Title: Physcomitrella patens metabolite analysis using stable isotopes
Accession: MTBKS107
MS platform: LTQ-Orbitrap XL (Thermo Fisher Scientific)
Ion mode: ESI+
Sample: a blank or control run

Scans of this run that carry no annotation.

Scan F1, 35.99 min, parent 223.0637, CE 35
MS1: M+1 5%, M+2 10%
strong (>30%): 207.0642
medium (5-30%): 209.0682 208.1284 183.0178
weak (<5%): 210.0718

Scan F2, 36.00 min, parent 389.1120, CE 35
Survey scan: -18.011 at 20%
strong (>30%): 297.0120
medium (5-30%): 371.0158 166.8785 149.0069
weak (<5%): 343.2332 324.6918 307.0509 281.0946 223.1429 133.1411

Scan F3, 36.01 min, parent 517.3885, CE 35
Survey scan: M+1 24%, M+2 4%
strong (>30%): 471.9050 471.1442 392.2799
medium (5-30%): 503.1331 502.1553 501.0736 499.2614 295.0510
weak (<5%): 475.8496 368.8264

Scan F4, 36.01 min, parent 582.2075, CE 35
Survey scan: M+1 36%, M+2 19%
strong (>30%): 371.0445
medium (5-30%): 518.8508 355.1510 223.1364
weak (<5%): 536.0542 502.6816 444.9604 297.1333 281.0993 207.1311

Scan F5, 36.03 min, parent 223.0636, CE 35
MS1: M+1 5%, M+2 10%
strong (>30%): 207.1417
medium (5-30%): 209.0483 208.1329
weak (<5%): 210.1363 182.9970

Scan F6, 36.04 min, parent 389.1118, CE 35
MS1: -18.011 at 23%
strong (>30%): 296.9850
medium (5-30%): 370.9929 342.9455 223.1835 166.9699 149.0739
weak (<5%): 347.7278 344.0202 324.9127 281.2697

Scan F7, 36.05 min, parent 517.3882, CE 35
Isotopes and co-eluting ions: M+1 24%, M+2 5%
strong (>30%): 472.0958 471.4464 392.2536
medium (5-30%): 503.0964 502.1732 501.1426 499.1088 470.5431 295.0511
weak (<5%): 475.7999

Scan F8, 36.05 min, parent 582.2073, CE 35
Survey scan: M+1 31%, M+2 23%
strong (>30%): 371.0623
medium (5-30%): 518.8445 355.0987
weak (<5%): 564.0784 536.4119 444.6584 297.0380 281.2053 223.1287

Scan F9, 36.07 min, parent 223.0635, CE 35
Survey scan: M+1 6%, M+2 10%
strong (>30%): 207.1120
medium (5-30%): 209.0641 208.1383
weak (<5%): 210.1286 182.9581

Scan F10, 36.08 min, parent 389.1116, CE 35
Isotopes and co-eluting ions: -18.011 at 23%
strong (>30%): 296.9838
medium (5-30%): 371.0560 324.9438 223.0781 167.0006 149.0503
weak (<5%): 347.8290 343.0167 326.1960 281.1219

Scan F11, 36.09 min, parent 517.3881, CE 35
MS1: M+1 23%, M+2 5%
strong (>30%): 471.9193 392.2296
medium (5-30%): 503.0611 502.0412 501.1212 499.2369 471.1791 295.0720
weak (<5%): 470.0655 382.3949

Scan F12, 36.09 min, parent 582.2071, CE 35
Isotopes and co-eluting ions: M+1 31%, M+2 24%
strong (>30%): 371.0308
medium (5-30%): 518.8088 355.1321
weak (<5%): 535.9159 445.0444 281.0474 267.0339 223.0506 207.1744

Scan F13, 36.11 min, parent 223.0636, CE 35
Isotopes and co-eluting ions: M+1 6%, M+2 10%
strong (>30%): 207.1204
medium (5-30%): 209.0304 208.0838
weak (<5%): 210.0678 182.9544

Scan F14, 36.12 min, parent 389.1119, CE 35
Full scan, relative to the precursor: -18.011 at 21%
strong (>30%): 296.9757
medium (5-30%): 371.0247 325.1930 223.1101 149.1423
weak (<5%): 372.1942 347.9634 343.0652 281.0679 166.8909

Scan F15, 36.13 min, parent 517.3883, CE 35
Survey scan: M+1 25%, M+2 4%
strong (>30%): 471.8137 392.2057
medium (5-30%): 503.0842 502.1893 501.0684 499.3799 471.0414 295.2343
weak (<5%): 472.5417 279.1175

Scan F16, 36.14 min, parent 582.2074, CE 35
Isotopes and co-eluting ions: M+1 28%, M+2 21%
strong (>30%): 370.9774
medium (5-30%): 518.9081 355.0745
weak (<5%): 564.1904 535.9273 297.1284 281.1628 266.9389 223.1848 207.1774

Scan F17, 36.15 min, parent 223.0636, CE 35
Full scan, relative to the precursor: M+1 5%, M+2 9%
strong (>30%): 207.0634
medium (5-30%): 209.1117 208.0983
weak (<5%): 210.1350 183.0383

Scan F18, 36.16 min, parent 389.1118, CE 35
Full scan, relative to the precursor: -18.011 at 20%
strong (>30%): 296.9885
medium (5-30%): 371.1425 325.1447 166.8809 149.0858
weak (<5%): 344.2482 343.1719 281.2154 223.2228 133.1530

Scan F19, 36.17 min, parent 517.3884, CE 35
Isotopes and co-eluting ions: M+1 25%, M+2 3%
strong (>30%): 472.1585 471.5041 392.1689
medium (5-30%): 503.1187 502.1953 501.0270 470.7867
weak (<5%): 499.2059 454.1616 295.2471

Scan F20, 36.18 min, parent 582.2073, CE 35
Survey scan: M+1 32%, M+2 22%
strong (>30%): 371.0131
medium (5-30%): 518.7963 355.1004
weak (<5%): 565.8880 444.7103 296.9022 281.2986 267.2100 223.0424 207.1483

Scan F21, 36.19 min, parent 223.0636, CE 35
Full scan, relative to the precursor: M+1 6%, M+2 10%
strong (>30%): 207.0533
medium (5-30%): 209.0811 208.0516
weak (<5%): 210.1060 182.9884

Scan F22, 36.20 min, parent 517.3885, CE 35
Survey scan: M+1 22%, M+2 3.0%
strong (>30%): 471.9296 392.1674
medium (5-30%): 503.1365 502.0865 501.0589 471.2130 470.2647
weak (<5%): 498.8920 475.3025 295.2014

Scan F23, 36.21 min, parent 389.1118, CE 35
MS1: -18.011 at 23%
strong (>30%): 296.9923
medium (5-30%): 370.9014 343.1001 326.2485 325.1044 223.1123 166.9108 149.0795
weak (<5%): 280.9998 133.0933

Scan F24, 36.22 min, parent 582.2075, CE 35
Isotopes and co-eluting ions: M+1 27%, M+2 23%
strong (>30%): 371.0674
medium (5-30%): 518.9297 355.1467
weak (<5%): 563.9194 502.9049 445.0291 296.8767 281.2158 223.0594 207.0053

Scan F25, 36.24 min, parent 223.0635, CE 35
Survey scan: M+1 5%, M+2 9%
strong (>30%): 207.1116
medium (5-30%): 209.0768 208.1571 183.1092
weak (<5%): 210.0632

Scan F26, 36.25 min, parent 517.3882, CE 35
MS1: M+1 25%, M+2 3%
strong (>30%): 471.9780 392.1657
medium (5-30%): 502.0089 501.0801 470.8433
weak (<5%): 503.1415 484.8450 475.7755 436.3679 295.0080

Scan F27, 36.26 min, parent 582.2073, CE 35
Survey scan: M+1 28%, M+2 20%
strong (>30%): 370.9617
medium (5-30%): 519.0411 355.0177
weak (<5%): 564.2514 535.8873 518.4233 445.0093 281.1242 223.1583 207.0669

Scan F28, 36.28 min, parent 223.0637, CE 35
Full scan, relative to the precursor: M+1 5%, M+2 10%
strong (>30%): 207.1192
medium (5-30%): 209.0463 208.1718 183.0782
weak (<5%): 210.0885

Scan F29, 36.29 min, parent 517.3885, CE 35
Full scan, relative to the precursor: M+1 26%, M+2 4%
strong (>30%): 471.9374 392.2126
medium (5-30%): 503.1299 502.1381 500.9935 499.1248 471.2934
weak (<5%): 470.4619 295.0250 279.0743

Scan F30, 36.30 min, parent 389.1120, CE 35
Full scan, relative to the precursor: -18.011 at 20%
strong (>30%): 297.0993
medium (5-30%): 371.0766 343.0117 296.3516 281.1754 166.8318 149.0588
weak (<5%): 344.2260 324.7906 223.0978
